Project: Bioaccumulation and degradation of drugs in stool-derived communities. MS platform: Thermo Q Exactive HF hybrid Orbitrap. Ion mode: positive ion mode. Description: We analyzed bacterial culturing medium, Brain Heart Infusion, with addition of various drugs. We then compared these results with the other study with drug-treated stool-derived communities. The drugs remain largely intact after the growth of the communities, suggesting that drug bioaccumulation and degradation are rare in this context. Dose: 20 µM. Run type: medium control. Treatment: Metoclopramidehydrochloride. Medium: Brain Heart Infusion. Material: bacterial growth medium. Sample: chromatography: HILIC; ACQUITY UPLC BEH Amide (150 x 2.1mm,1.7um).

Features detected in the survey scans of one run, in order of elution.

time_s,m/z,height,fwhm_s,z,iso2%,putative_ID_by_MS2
20,144.9821,1.7e8,1,1,-,
20,214.0896,1.2e8,2,1,4,
20,141.9586,1.0e8,2,1,3,
20,287.8889,3.1e7,2,1,8,
20,113.9639,3.0e7,1,1,2,
20,103.9559,1.5e7,1,-,-,
20,97.9691,1.4e7,1,1,-,
20,121.9663,1.2e7,1,-,-,
20,105.9540,6.3e6,1,-,-,
20,139.9633,6.1e6,2,1,-,
20,123.9645,4.8e6,1,-,-,
21,159.9692,2.1e7,2,-,-,
21,305.8994,1.3e7,2,1,11,
21,118.0864,9.0e6,2,-,-,
21,182.9852,1.1e8,7,1,15,
21,328.9154,2.0e7,3,1,12,
21,163.1329,8.1e6,14,1,-,
21,186.9810,6.3e6,6,-,-,
21,139.9879,5.1e6,6,1,42,
21,180.9898,7.2e6,6,1,10,
22,589.3970,1.5e7,2,1,9,C33H57N4OS2+
22,385.2455,5.6e7,2,1,9,C19H37N4S2+
22,110.0203,1.6e7,3,-,-,
23,569.4058,1.1e7,2,1,-,
23,351.2353,5.5e6,2,1,-,
24,431.2092,7.9e6,2,1,-,
24,459.2406,7.0e6,2,1,-,
24,211.0867,5.2e6,2,1,-,C13H11N2O+
25,432.2383,4.3e7,1,1,5,
25,137.1074,2.1e7,2,-,-,C8H13N2+
25,415.2117,1.9e7,1,1,-,
25,362.2902,1.0e7,2,-,-,
25,199.1126,9.6e6,2,-,-,
25,390.3216,9.1e6,2,-,-,
25,327.2531,5.6e6,2,-,-,
25,123.0918,2.0e7,2,1,-,
25,460.2697,1.1e7,1,-,-,
25,109.0763,8.9e7,1,1,-,C6H9N2+
25,110.0203,3.0e7,3,-,-,
25,461.2947,1.6e7,1,1,-,
25,352.0955,1.3e7,2,1,-,
25,138.9954,1.0e7,7,1,-,
25,84.0812,6.8e6,1,-,-,
25,154.9902,5.2e6,6,-,-,
25,193.1700,5.1e6,1,-,-,
26,211.1441,1.2e8,1,1,-,
26,197.1285,5.0e7,4,1,-,
26,328.9154,1.9e7,3,1,16,
26,98.5123,1.8e7,2,-,-,
26,287.8888,1.2e7,2,1,11,
26,102.1280,1.1e7,3,1,-,C6H16N+
26,111.0919,7.8e6,2,1,-,
26,265.0972,7.1e6,1,1,-,
26,180.1019,6.9e6,2,1,-,
26,345.0533,6.8e6,3,1,-,
26,167.1179,6.8e6,3,1,-,
26,60.0449,6.0e6,3,-,-,
26,305.8994,5.2e6,2,-,-,
26,245.1285,7.6e7,2,1,1,
26,105.0372,1.2e7,4,1,4,
27,229.1006,2.2e7,4,1,-,C10H17N2O2S+
27,156.1020,8.5e6,4,1,-,C8H14NO2+
27,144.0478,7.7e6,5,1,-,
27,152.0707,8.2e6,7,1,-,C8H10NO2+
27,118.0865,7.6e6,8,-,-,
27,165.1023,1.4e7,3,1,-,C9H13N2O+
27,153.1023,1.3e7,6,1,-,C8H13N2O+
27,338.0798,7.3e6,4,1,-,
27,329.0253,5.0e6,4,1,-,
27,122.0966,4.9e6,3,1,-,
28,142.0863,9.9e6,8,1,-,
28,96.0447,6.9e6,4,1,-,
30,125.0711,5.0e6,9,1,-,C6H9N2O+
30,241.1547,1.0e7,4,1,-,C12H21N2O3+
31,110.0203,1.0e7,5,-,-,
31,98.5124,6.1e6,4,-,-,
31,93.0372,1.7e7,3,1,4,
31,202.1438,7.5e6,2,1,-,C10H20NO3+
32,139.0866,3.2e7,5,1,-,C7H11N2O+
32,195.1129,1.1e7,4,1,-,C10H15N2O2+
32,79.0216,7.9e6,2,-,-,
32,86.0604,2.4e7,2,1,-,
32,430.2008,1.4e7,2,1,-,C19H32N3O6S+
32,227.1390,9.6e6,4,1,-,C11H19N2O3+
32,118.0865,7.7e6,50,-,-,
32,114.0552,7.5e6,3,-,-,C5H8NO2+
32,181.0972,5.2e6,4,1,-,C9H13N2O2+
32,74.0969,6.6e6,5,-,-,
33,100.0760,9.8e7,4,1,-,
33,81.0174,2.3e7,1,-,-,
33,219.9726,5.5e7,2,1,4,
33,178.9460,1.9e7,2,-,-,
33,261.1234,1.0e7,2,1,-,cyclo(tyrosyl-prolyl); C14H16N2O3 [M+H]+
33,80.0210,8.0e6,1,-,-,
33,79.0083,6.6e6,1,-,-,
33,361.0482,5.1e6,2,1,-,
34,126.4942,5.2e6,2,-,-,
34,61.0112,1.7e7,1,-,-,
34,79.0169,1.5e7,2,-,-,
34,135.4995,4.8e6,3,-,-,
34,79.0342,3.3e7,1,-,-,
34,79.0084,3.1e7,2,-,-,
35,81.0174,3.2e8,2,-,-,
35,256.9599,6.9e7,6,1,-,
35,79.0187,3.7e7,3,-,-,
35,144.9878,2.4e7,5,-,-,
36,157.0352,8.5e8,5,1,9,C4H13O2S2+
36,158.0346,1.4e7,5,-,-,
36,120.0479,1.1e7,9,-,-,
36,101.0034,5.4e6,4,-,-,
37,80.0210,5.0e7,4,-,-,
37,79.0216,5.6e9,3,1,6,
37,63.9982,2.7e7,7,-,-,
37,61.0112,2.4e7,6,-,-,
38,258.9553,5.5e6,6,-,-,
38,79.0216,5.2e9,2,1,-,
38,80.0210,4.8e7,3,-,-,
38,123.0554,8.9e7,2,1,-,Nicotinamide; C6H6N2O [M+H]+
39,183.1128,7.7e6,7,-,-,C9H15N2O2+
40,110.0603,3.3e7,9,-,-,C6H8NO+
40,273.9500,5.1e6,4,-,-,
40,79.0251,2.6e7,7,-,-,
40,79.0349,2.4e7,3,-,-,
40,261.1234,2.3e7,3,1,-,cyclo(tyrosyl-prolyl); C14H16N2O3 [M+H]+
41,199.1078,8.3e6,3,1,-,
41,79.0103,7.7e6,4,-,-,
42,126.0551,8.9e6,5,-,-,C6H8NO2+
42,169.0972,6.1e6,6,-,-,C8H13N2O2+
42,167.0815,5.2e6,4,-,-,C8H11N2O2+
42,218.1386,5.0e6,8,-,-,C10H20NO4+
43,79.0216,1.3e9,2,-,-,
43,86.0604,3.0e7,2,1,-,
43,146.0812,2.3e7,2,1,-,
43,80.0211,8.0e6,3,-,-,
43,155.0815,6.6e6,4,-,-,C7H11N2O2+
44,144.9822,7.2e6,31,-,-,
44,102.1280,7.8e6,7,-,-,C6H16N+
45,79.0217,6.2e8,6,-,-,
45,193.1700,7.6e6,6,1,-,C12H21N2+
45,79.0217,5.4e8,2,1,-,
45,124.0871,5.0e6,6,-,-,C6H10N3+
46,74.0969,6.0e6,2,-,-,
46,80.0250,1.1e7,3,-,-,
46,98.0604,6.7e6,4,1,-,
46,179.1543,1.4e7,6,1,-,
46,182.1288,5.9e6,8,-,-,
46,110.0203,5.0e6,24,-,-,
47,74.0969,5.9e6,22,-,-,
48,182.9852,2.9e7,16,1,-,
48,314.2075,1.1e7,6,1,2,
48,140.0707,8.8e6,8,1,-,C7H10NO2+
49,165.1387,2.6e7,6,1,-,C10H17N2+
49,213.1387,8.8e6,6,1,12,C14H17N2+
49,141.9587,7.7e6,15,1,-,
50,191.1543,8.4e6,5,-,-,C12H19N2+
50,293.1133,7.1e6,4,-,-,
51,199.1230,1.1e7,6,1,-,C13H15N2+
51,185.0922,6.9e6,4,1,-,
51,157.0973,6.5e6,5,1,-,C7H13N2O2+
52,250.1164,8.5e6,4,1,-,
52,298.0970,8.8e7,6,1,4,5'-methylthioadenosine; C11H15N5O3S [M+H]+
52,228.1344,5.6e7,6,1,1,C10H18N3O3+
52,151.1230,3.0e7,6,1,-,C9H15N2+
52,211.1078,1.1e7,6,1,-,C10H15N2O3+
52,213.1234,5.7e6,10,-,-,C10H17N2O3+
54,75.0359,1.7e7,4,-,-,
54,300.1630,9.0e6,6,-,-,
54,88.1125,5.5e6,16,-,-,
54,300.2382,4.7e6,3,-,-,
55,243.1341,8.5e6,5,1,-,C11H19N2O4+
56,262.1185,5.1e6,7,1,-,C13H16N3O3+
56,61.0402,4.9e6,4,-,-,
56,185.1073,8.7e6,6,1,-,C12H13N2+
57,186.0761,5.9e6,6,-,-,C8H12NO4+
57,183.0915,5.2e6,4,-,-,
58,220.1180,5.9e7,4,1,1,pantothenic acid; C9H17NO5 [M+H]+
58,242.0999,6.8e6,4,1,-,
59,184.0160,1.8e7,8,1,34,C8H7ClNO2+
59,300.1473,1.6e9,8,1,32,Metoclopramide; C14H22ClN3O2 [M+H]+
59,227.0581,2.4e7,8,1,30,C10H12ClN2O2+
59,75.0373,1.3e7,4,-,-,
59,75.5351,6.0e6,8,-,-,
60,242.1499,7.1e7,9,1,2,
60,199.1078,3.1e7,8,1,-,C9H15N2O3+
60,75.0359,1.9e7,2,-,-,
60,225.1234,1.2e7,9,1,-,C11H17N2O3+
60,264.1319,1.3e7,9,1,-,
61,124.0394,2.4e7,2,-,-,C6H6NO2+
62,132.1020,2.6e7,10,1,-,C6H14NO2+
62,175.1077,1.2e7,5,1,2,
62,86.0968,8.2e6,8,1,-,
62,124.0871,7.9e6,11,-,-,C6H10N3+
62,255.0062,5.8e6,5,-,-,
62,411.2602,2.6e7,6,1,3,C20H35N4O5+
62,330.2025,1.3e7,10,1,-,C15H28N3O5+
62,185.0921,1.2e7,6,1,-,C8H13N2O3+
62,102.1280,1.1e7,22,1,-,C6H16N+
62,427.2553,9.7e6,8,1,-,C20H35N4O6+
62,276.1343,8.1e6,6,1,-,C14H18N3O3+
62,88.1125,6.1e6,8,-,-,
62,215.1391,4.8e6,8,1,-,
63,79.0217,6.3e7,4,1,-,
63,124.0395,3.5e7,4,1,-,C6H6NO2+
63,214.1186,1.2e7,6,1,-,C9H16N3O3+
64,246.0908,5.0e6,6,-,-,C9H16N3O3S+
65,227.1027,3.6e7,4,1,1,C10H15N2O4+
65,79.0217,4.7e7,3,-,-,
66,209.0922,8.5e6,8,1,-,C10H13N2O3+
66,140.0819,8.2e6,7,1,-,C6H10N3O+
66,150.0775,6.6e6,7,1,-,
67,195.1493,5.3e6,9,1,-,C11H19N2O+
67,229.1184,5.1e6,6,1,3,
69,170.0813,2.2e7,7,1,2,C8H12NO3+
69,178.1340,1.1e7,6,1,-,C10H16N3+
69,124.0871,8.1e6,5,-,-,C6H10N3+
69,181.0972,8.1e6,8,-,-,C9H13N2O2+
69,226.1187,1.7e7,7,1,-,C10H16N3O3+
69,184.1082,1.1e7,8,1,-,C8H14N3O2+
69,171.0765,6.8e6,4,1,-,
70,212.1031,6.0e7,7,1,-,C9H14N3O3+
70,195.0766,2.3e7,7,1,-,C9H11N2O3+
70,245.0956,5.5e7,8,1,5,C10H17N2O3S+
70,137.1074,3.3e7,5,-,-,C8H13N2+
72,290.1534,5.2e6,7,1,6,C12H24N3O3S+
73,137.1074,3.6e7,4,-,-,C8H13N2+
73,149.1074,8.4e6,7,1,-,C9H13N2+
73,88.1125,6.4e6,7,1,-,
75,276.1345,4.0e7,9,1,1,C14H18N3O3+
75,228.1344,7.8e6,9,1,-,C10H18N3O3+
77,79.0217,4.9e7,15,-,-,
77,147.0765,9.3e6,5,1,-,
77,206.1025,1.4e7,7,1,-,C8H16NO5+
77,86.0605,1.1e7,5,1,-,C4H8NO+
79,124.0871,1.0e7,11,-,-,C6H10N3+
80,183.1129,7.1e6,12,-,-,
81,123.0919,2.9e7,8,-,-,C7H11N2+
81,124.0871,9.7e6,3,-,-,
81,167.1180,5.5e6,9,-,-,C9H15N2O+
82,158.0813,9.8e6,3,-,-,C7H12NO3+
82,135.0918,8.2e6,8,1,-,
82,198.1853,8.0e6,118,1,-,Azacyclotridecan-2-one; C12H23NO [M+H]+
82,118.0865,7.9e6,8,-,-,
84,227.1027,2.3e7,4,1,1,
84,427.2553,6.0e6,9,1,-,C20H35N4O6+
85,234.0850,5.8e6,7,1,-,
86,196.1697,2.0e7,117,1,1,C12H22NO+
86,109.0763,1.6e7,3,-,-,C6H9N2+
86,74.0969,5.3e6,7,-,-,
87,74.0969,5.1e6,5,-,-,
88,212.1030,6.6e7,8,1,1,C9H14N3O3+
88,158.0812,3.1e7,8,1,1,C7H12NO3+
88,79.0217,3.0e7,3,-,-,
91,74.0969,5.0e6,4,-,-,
92,184.0638,3.0e7,8,-,-,C5H14NO4S+
92,79.0217,2.7e7,5,-,-,
93,88.1125,1.3e7,9,-,-,C5H14N+
93,245.0955,3.2e7,8,1,4,C10H17N2O3S+
94,124.0871,1.2e7,12,1,-,C6H10N3+
94,79.0217,2.9e7,4,-,-,
94,226.1187,1.3e7,7,1,-,C10H16N3O3+
95,136.0618,5.3e7,1,-,-,
95,109.0763,2.0e7,12,1,-,C6H9N2+
97,136.0618,3.7e8,3,1,-,
97,328.1869,1.1e7,5,1,3,C15H26N3O5+
98,137.0589,6.7e6,5,1,-,
98,243.1341,5.8e7,5,1,-,
99,122.0966,2.6e7,7,1,-,C8H12N+
99,378.1887,9.5e6,4,1,3,
99,485.2610,8.9e6,4,1,5,
99,105.0702,3.1e7,4,1,-,C8H9+
99,194.1653,8.0e6,5,1,-,C11H20N3+
99,153.1023,7.4e6,7,-,-,C8H13N2O+
100,186.0874,4.9e6,4,1,-,C7H12N3O3+
100,137.0459,1.5e8,2,1,-,
100,219.0799,1.7e7,4,1,4,C8H15N2O3S+
101,272.1004,1.2e7,2,1,-,
101,79.0217,2.4e7,4,-,-,
101,74.0969,5.7e6,2,-,-,
102,137.0459,1.8e8,2,1,-,
102,132.1020,1.2e7,3,-,-,
102,164.0820,3.2e7,4,1,-,C8H10N3O+
102,404.1428,3.2e7,3,1,3,
102,206.1024,1.1e7,6,1,-,C8H16NO5+
102,74.0969,7.2e6,5,-,-,
103,200.1031,8.6e6,4,-,-,C8H14N3O3+
103,88.1125,7.4e6,7,-,-,
103,250.1048,9.9e6,2,1,-,
103,183.0765,5.1e6,4,-,-,
103,67.0252,4.9e6,5,-,-,
104,268.1041,4.3e8,5,1,1,
104,60.0450,5.1e6,10,-,-,
104,115.0699,3.6e7,2,-,-,
105,79.0217,2.0e7,4,-,-,
105,115.0634,1.4e7,2,1,-,
105,223.1441,5.6e6,4,1,-,C12H19N2O2+
105,114.0664,1.4e9,4,1,-,C4H8N3O+
105,227.1251,3.0e8,3,1,-,C8H15N6O2+
105,115.0697,6.0e7,3,1,-,
105,95.0607,1.6e7,4,1,-,
105,228.1222,5.5e6,4,-,-,
105,381.1631,5.4e6,4,1,-,
105,84.0812,9.8e6,4,-,-,C5H10N+
105,117.0852,8.2e6,3,1,-,
105,99.0920,6.7e6,3,-,-,C5H11N2+
106,129.1024,1.4e7,4,1,-,C6H13N2O+
106,115.0634,1.3e7,2,1,-,
106,102.1281,1.9e7,14,-,-,C6H16N+
106,88.1125,9.3e6,7,-,-,
106,172.1193,7.9e6,4,-,-,C6H14N5O+
107,104.1072,1.2e9,2,-,-,C5H14NO [M]+
107,86.0968,1.1e7,4,1,-,C5H12N+
107,84.0812,1.1e7,2,1,-,C5H10N+
108,113.1637,1.5e7,4,1,-,
108,167.0928,8.3e6,5,1,-,
109,104.1072,2.5e9,4,1,-,C5H14NO [M]+
109,105.1106,1.4e8,4,1,-,
109,167.1179,5.0e6,5,-,-,
110,214.0897,4.6e7,40,1,4,
110,124.0871,1.2e7,11,-,-,C6H10N3+
111,139.0866,6.1e6,7,1,-,C7H11N2O+
111,409.2447,6.0e6,4,1,-,C20H33N4O5+
112,88.1125,9.7e6,4,-,-,
112,140.0819,8.3e6,4,1,-,
112,211.1191,7.0e6,3,1,-,C9H15N4O2+
113,194.1653,1.7e7,4,1,-,C11H20N3+
113,79.0217,1.5e7,13,-,-,
113,88.0761,5.1e6,4,1,-,
113,602.2647,5.8e6,7,1,-,C29H40N5O7S+
114,166.0725,1.4e7,3,1,-,
114,154.0724,1.5e7,3,1,-,C5H7N5O [M+H]+
114,277.1185,1.4e7,3,1,-,
114,124.0871,1.3e7,5,-,-,C6H10N3+
114,292.1293,1.1e7,3,1,-,C14H18N3O4+
114,358.2702,9.4e6,3,1,-,
114,314.1712,8.6e6,3,1,-,C14H24N3O5+
114,340.1869,5.6e6,6,1,-,
115,156.1133,6.4e6,3,1,-,C7H14N3O+
115,273.1600,5.1e6,2,1,-,C16H21N2O2+
115,279.1705,1.8e7,3,1,2,
115,121.0650,8.5e6,2,1,-,C8H9O+
116,229.1184,8.3e7,4,1,1,C10H17N2O4+
116,85.1326,3.8e7,3,1,-,
116,457.2296,1.6e7,3,1,4,C20H33N4O8+
116,174.1126,8.1e6,3,1,-,C8H16NO3+
117,316.1293,1.9e7,3,-,-,
118,376.2234,1.4e7,6,1,3,
118,183.1129,1.3e7,3,1,-,
118,255.1704,1.5e7,3,1,-,C13H23N2O3+
118,194.1653,1.4e7,2,1,-,C11H20N3+
118,209.1286,1.0e7,2,1,-,C11H17N2O2+
118,70.0656,1.0e7,1,1,-,
118,126.0664,5.7e6,2,-,-,
119,74.0718,3.6e7,2,1,-,
119,90.0917,5.1e6,3,-,-,
119,344.2546,1.2e7,5,1,2,
119,211.1442,7.4e6,4,1,-,
120,251.1504,2.5e8,3,1,1,
120,130.0976,2.4e8,3,1,-,C5H12N3O+
120,112.0872,2.6e7,3,1,-,
120,70.0657,2.2e7,3,1,-,
120,131.1010,1.3e7,3,-,-,
120,289.1548,8.3e6,3,1,-,
121,496.2770,4.1e7,3,1,5,C23H38N5O7+
121,127.1232,1.8e7,3,1,-,
121,84.0812,7.7e6,3,1,-,C5H10N+
121,139.0867,5.2e6,3,1,-,C7H11N2O+
121,237.1234,4.9e6,3,1,-,C12H17N2O3+
121,308.1718,2.0e7,2,1,-,
121,180.1496,6.5e6,3,1,-,C10H18N3+
122,245.1861,1.6e8,3,1,1,C12H25N2O3+
122,112.0508,5.0e7,3,1,-,
122,356.2293,6.3e6,3,1,-,
122,473.2763,3.6e7,3,1,4,C25H37N4O5+
122,342.2389,1.2e7,6,1,-,diprotin A; C17H31N3O4 [M+H]+
122,317.1345,1.0e7,6,1,2,C13H21N2O7+
122,197.1286,5.4e6,3,1,-,C10H17N2O2+
123,74.0605,3.0e7,2,1,-,
123,889.4821,1.4e7,5,1,15,
123,318.2177,6.3e6,2,1,-,
123,285.1347,2.3e7,2,1,-,
123,265.1548,7.8e6,3,1,-,
124,237.1347,7.7e6,2,1,-,C11H17N4O2+
125,308.1718,1.4e7,2,1,-,
125,242.1135,6.8e6,2,1,-,C10H16N3O4+
125,269.1067,1.5e7,2,1,4,C11H17N4O2S+
125,330.2388,7.8e6,3,1,-,
125,636.3393,5.3e6,3,1,9,C34H46N5O7+
126,279.1704,2.5e7,3,1,1,
126,261.0905,1.3e7,3,1,5,C10H17N2O4S+
126,318.1813,5.2e6,2,1,-,
126,505.3022,1.0e7,3,1,7,
127,427.2917,2.4e7,3,1,2,C21H39N4O5+
127,137.0459,7.8e6,3,1,-,
127,661.4033,7.6e6,2,1,-,C32H53N8O7+
127,263.1424,6.7e6,3,1,-,C11H23N2O3S+
127,241.1547,5.9e6,2,1,-,C12H21N2O3+
127,230.1135,5.1e6,3,-,-,
127,235.1188,1.5e9,2,1,1,
127,237.1346,2.3e7,2,1,-,C11H17N4O2+
127,160.1333,1.9e7,3,1,-,C8H18NO2+
